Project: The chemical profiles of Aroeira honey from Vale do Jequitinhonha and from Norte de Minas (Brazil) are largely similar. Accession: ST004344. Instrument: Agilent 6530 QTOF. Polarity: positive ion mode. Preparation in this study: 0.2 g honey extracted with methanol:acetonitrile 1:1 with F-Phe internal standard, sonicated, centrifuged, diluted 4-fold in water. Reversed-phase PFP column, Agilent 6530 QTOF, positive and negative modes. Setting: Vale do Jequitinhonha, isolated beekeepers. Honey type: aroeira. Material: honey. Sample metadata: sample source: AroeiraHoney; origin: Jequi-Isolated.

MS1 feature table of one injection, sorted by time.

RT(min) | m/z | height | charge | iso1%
7.88 | 140.956 | 1.1e3 | - | -
7.89 | 152.980 | 1.3e3 | - | -
7.89 | 102.944 | 9.7e2 | - | -
7.90 | 116.071 | 1.2e3 | - | -
7.90 | 441.297 | 1.0e3 | - | -
7.91 | 275.110 | 2.3e3 | - | -
7.91 | 135.042 | 8.8e2 | - | -
7.91 | 111.045 | 1.1e3 | - | -
7.91 | 338.143 | 9.8e2 | - | -
7.93 | 146.060 | 1.7e3 | - | -
7.93 | 154.976 | 1.1e3 | - | -
7.95 | 223.099 | 1.1e3 | - | -
7.95 | 382.147 | 1.1e3 | - | -
7.96 | 327.135 | 2.9e3 | 1 | 29
7.96 | 310.125 | 1.2e3 | - | -
7.96 | 303.146 | 1.1e3 | - | -
7.96 | 343.135 | 8.7e2 | - | -
7.96 | 231.121 | 2.6e3 | - | -
7.96 | 387.164 | 1.7e3 | - | -
7.96 | 479.164 | 1.2e3 | - | -
7.96 | 234.147 | 1.2e3 | - | -
7.96 | 176.070 | 1.2e3 | - | -
7.96 | 289.121 | 9.6e2 | - | -
7.96 | 223.066 | 8.8e2 | - | -
7.97 | 371.166 | 1.5e3 | - | -
7.97 | 119.048 | 1.5e3 | - | -
7.97 | 236.128 | 1.5e3 | - | -
7.97 | 365.106 | 1.4e3 | - | -
7.97 | 314.161 | 1.2e3 | - | -
7.97 | 359.118 | 1.1e3 | - | -
7.97 | 399.124 | 1.0e3 | - | -
7.97 | 225.111 | 9.5e2 | - | -
7.97 | 125.061 | 9.4e2 | - | -
7.98 | 240.061 | 3.3e3 | 1 | 18
7.98 | 108.057 | 2.9e3 | - | -
7.98 | 120.057 | 2.5e3 | - | -
7.98 | 107.049 | 2.4e3 | - | -
7.98 | 218.080 | 1.7e3 | - | -
7.98 | 105.044 | 1.6e3 | - | -
7.98 | 117.058 | 1.4e3 | - | -
7.99 | 367.151 | 2.4e3 | - | -
7.99 | 351.080 | 2.2e3 | - | -
7.99 | 349.140 | 1.8e3 | - | -
7.99 | 314.158 | 1.4e3 | - | -
8.00 | 310.129 | 1.7e3 | - | -
8.00 | 120.954 | 1.5e3 | - | -
8.00 | 123.100 | 1.4e3 | - | -
8.00 | 185.109 | 9.4e2 | - | -
8.00 | 166.958 | 9.2e2 | - | -
8.01 | 323.160 | 2.7e3 | - | -
8.01 | 360.107 | 2.0e3 | - | -
8.01 | 305.151 | 1.5e3 | - | -
8.01 | 414.275 | 1.3e3 | - | -
8.01 | 344.122 | 1.0e3 | - | -
8.02 | 485.130 | 8.7e2 | - | -
8.02 | 234.151 | 1.2e3 | - | -
8.02 | 141.005 | 1.0e3 | - | -
8.02 | 126.949 | 9.4e2 | - | -
8.02 | 127.040 | 9.3e2 | - | -
8.03 | 391.286 | 1.7e3 | - | -
8.03 | 129.102 | 1.5e3 | - | -
8.03 | 152.983 | 1.2e3 | - | -
8.03 | 302.196 | 9.1e2 | - | -
8.04 | 272.093 | 3.3e3 | 1 | 28
8.04 | 170.998 | 1.3e3 | - | -
8.04 | 207.035 | 1.1e3 | - | -
8.05 | 309.098 | 2.4e3 | - | -
8.05 | 330.192 | 1.1e3 | - | -
8.05 | 166.962 | 9.5e2 | - | -
8.05 | 320.132 | 9.4e2 | - | -
8.05 | 122.967 | 9.3e2 | - | -
8.06 | 315.157 | 1.6e3 | - | -
8.06 | 165.054 | 1.4e3 | - | -
8.06 | 141.002 | 1.2e3 | - | -
8.06 | 216.980 | 1.1e3 | - | -
8.06 | 120.907 | 8.7e2 | - | -
8.07 | 529.202 | 2.3e3 | - | -
8.07 | 289.090 | 1.5e3 | - | -
8.07 | 279.159 | 1.4e3 | - | -
8.07 | 105.034 | 1.2e3 | - | -
8.07 | 114.092 | 3.3e3 | - | -
8.08 | 258.077 | 1.6e3 | - | -
8.08 | 273.185 | 1.1e3 | - | -
8.08 | 193.930 | 9.8e2 | - | -
8.08 | 233.134 | 9.1e2 | - | -
8.08 | 255.269 | 8.8e2 | - | -
8.09 | 238.108 | 1.8e3 | - | -
8.10 | 132.081 | 2.9e3 | - | -
8.10 | 329.171 | 1.7e3 | - | -
8.10 | 126.968 | 1.3e3 | - | -
8.10 | 338.147 | 1.2e3 | - | -
8.10 | 138.966 | 1.2e3 | - | -
8.11 | 178.087 | 1.7e3 | - | -
8.11 | 296.150 | 1.5e3 | - | -
8.11 | 123.116 | 1.2e3 | - | -
8.12 | 170.996 | 9.3e2 | - | -
8.12 | 223.064 | 9.1e2 | - | -
8.13 | 132.044 | 2.8e3 | - | -
8.13 | 227.125 | 1.4e3 | - | -
8.13 | 391.282 | 1.1e3 | - | -
